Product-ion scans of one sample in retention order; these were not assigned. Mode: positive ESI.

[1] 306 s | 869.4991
98.9570	62
154.9877	562
173.0002	240
184.0551	169
245.2126	177
263.2223	789
264.2274	202
337.2613	999
338.2670	287
339.2722	89
417.2357	196
433.2941	69
457.2286	58
479.2029	85

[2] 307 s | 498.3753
95.0574	23
144.0786	32
236.1336	999
237.1369	142
337.2600	26
480.3638	139
481.3650	55
498.3748	785

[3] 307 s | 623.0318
331.9418	92
351.9487	56
353.9451	57
393.9630	176
413.9700	126
415.9650	115
455.9804	181
457.9773	68
475.9900	167
477.9853	343
540.0042	971
541.0062	117
558.0138	331
623.0312	999

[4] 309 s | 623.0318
289.9310	72
331.9448	105
351.9495	65
393.9625	205
413.9702	110
415.9670	124
455.9814	149
457.9774	71
475.9898	202
477.9846	371
540.0029	954
541.0080	97
558.0155	287
623.0316	999

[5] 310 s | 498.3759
132.9664	39
140.0442	41
144.0798	80
154.9884	36
173.0003	44
236.1331	895
237.1399	135
337.2660	35
480.3645	188
481.3682	66
498.3779	999

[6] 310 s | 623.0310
289.9298	78
331.9438	101
351.9506	84
393.9639	242
413.9706	154
415.9653	151
455.9820	187
457.9775	61
475.9886	223
477.9854	387
540.0032	988
541.0073	105
558.0154	291
623.0314	999

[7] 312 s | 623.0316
289.9313	46
331.9446	104
351.9518	63
393.9641	166
413.9709	132
415.9669	101
455.9823	140
457.9795	60
475.9890	192
477.9841	296
540.0045	959
541.0056	90
558.0141	300
623.0314	999

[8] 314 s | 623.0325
289.9312	63
290.9167	46
331.9442	53
351.9504	57
393.9635	141
413.9708	94
415.9623	83
455.9839	164
475.9906	148
477.9837	257
540.0030	848
541.0085	94
558.0151	236
623.0312	999

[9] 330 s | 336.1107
232.1888	46
296.3307	44
308.0756	126
336.1095	999

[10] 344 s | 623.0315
289.9309	55
331.9429	126
351.9530	100
393.9632	201
395.9608	46
413.9695	172
415.9678	158
455.9837	209
475.9877	207
477.9845	324
540.0035	999
541.0065	91
558.0141	324
623.0304	906

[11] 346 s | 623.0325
289.9304	95
331.9428	141
351.9504	72
393.9658	226
413.9724	127
415.9654	144
455.9837	174
457.9781	84
475.9896	197
477.9853	368
540.0037	969
541.0066	73
558.0158	321
623.0311	999

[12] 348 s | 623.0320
291.9266	54
331.9425	103
351.9520	89
393.9627	235
413.9697	130
415.9659	126
455.9842	195
457.9823	62
475.9901	196
477.9845	318
540.0032	987
541.0095	90
558.0146	299
623.0323	999

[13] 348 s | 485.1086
184.0520	21
224.0453	38
283.0352	28
331.1305	19
485.1080	999

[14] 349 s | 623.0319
331.9424	88
351.9506	62
353.9458	55
393.9633	188
413.9693	126
415.9670	126
455.9823	171
457.9805	51
475.9887	169
477.9859	349
540.0039	835
541.0063	85
558.0143	232
623.0308	999

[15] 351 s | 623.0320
331.9424	79
351.9515	77
393.9615	133
413.9683	120
415.9675	135
455.9825	131
457.9799	38
475.9895	201
477.9850	280
540.0037	826
541.0095	85
558.0145	247
623.0318	999

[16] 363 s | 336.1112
172.0978	51
232.1942	50
249.1358	54
308.0772	128
336.1131	999

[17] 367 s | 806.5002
120.9414	43
184.0548	39
207.9805	999
208.9842	51
263.2241	22
599.5016	153
600.5088	76
621.4863	89
622.4897	48
623.4949	34
719.4688	61
720.4708	32
763.4274	38
806.4982	149

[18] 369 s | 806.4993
109.9940	35
120.9407	106
184.0517	44
207.9800	999
208.9834	31
599.5037	115
600.5033	79
601.5192	22
621.4846	89
622.4917	35
719.4742	38
763.4275	54
806.4988	100

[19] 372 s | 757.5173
95.0561	71
120.9409	80
163.9871	174
184.0527	257
245.2137	79
263.2209	164
337.2675	150
573.4870	340
574.4968	117
575.5040	228
599.5011	999
600.5051	648
601.5136	119
621.4896	165

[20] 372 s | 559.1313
73.0142	28
223.0484	21
299.0543	23
300.0494	28
301.0442	25
357.0527	31
358.0535	30
559.1293	999

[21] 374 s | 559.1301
223.0472	50
225.0432	47
227.0204	32
284.9914	20
285.9894	19
300.0500	27
301.1970	31
356.0641	27
357.0547	20
358.0585	22
559.1300	999

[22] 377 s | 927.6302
123.0923	34
158.0727	124
188.0865	534
189.0909	47
263.2269	44
337.2666	39
498.3747	61
599.5037	999
600.5068	362
601.5096	102
602.5027	38
740.5224	66
741.4377	52
784.4996	38

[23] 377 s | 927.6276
158.0748	97
188.0873	434
189.0935	60
263.2263	21
337.2636	57
498.3828	71
599.5045	999
600.5088	450
601.5067	118
740.5246	78
741.4525	45
741.5289	43
742.5330	39
784.4913	31

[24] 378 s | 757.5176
123.0880	51
163.9856	101
184.0537	130
245.2098	87
263.2218	164
264.2259	55
337.2613	74
573.4855	231
574.4957	94
575.5027	154
599.5026	999
600.5078	393
601.5038	85
621.4781	88

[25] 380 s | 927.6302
158.0747	69
172.0555	40
188.0868	608
189.0921	115
263.2226	58
337.2697	46
498.3694	51
599.5021	999
600.5051	500
601.5102	113
740.5276	115
741.4423	42
741.5283	62
763.4222	55

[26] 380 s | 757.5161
95.0566	52
109.0742	54
154.9862	58
163.9871	85
184.0520	135
245.2113	45
263.2215	163
337.2614	107
573.4860	185
574.4879	104
575.4955	124
599.5016	999
600.5076	370
621.4855	64

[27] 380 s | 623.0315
289.9310	93
331.9445	99
351.9514	88
353.9489	61
393.9633	195
413.9718	120
415.9666	140
455.9827	199
475.9893	260
477.9866	312
540.0038	986
541.0076	86
558.0161	326
623.0319	999

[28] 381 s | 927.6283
158.0743	92
188.0881	491
189.0874	54
306.2684	54
337.2608	40
473.1411	36
498.3727	45
599.5020	999
600.5085	669
601.5098	100
740.5300	98
741.4374	55
763.4317	50
925.6436	106

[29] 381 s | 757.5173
81.0375	71
95.0559	72
163.9888	61
184.0541	114
263.2220	160
337.2639	118
498.3777	58
573.4885	136
575.4963	123
597.4873	74
599.5032	999
600.5065	379
601.5129	94
621.4827	64

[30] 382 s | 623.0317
289.9326	60
331.9454	81
351.9509	77
393.9646	251
413.9682	117
415.9655	133
455.9841	198
457.9786	57
475.9900	181
477.9846	374
540.0035	992
541.0052	91
558.0162	300
623.0312	999

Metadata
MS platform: impact HD
Run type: pooled QC
Data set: Mount Pisgah Mushrooms 2019 Samples
MassIVE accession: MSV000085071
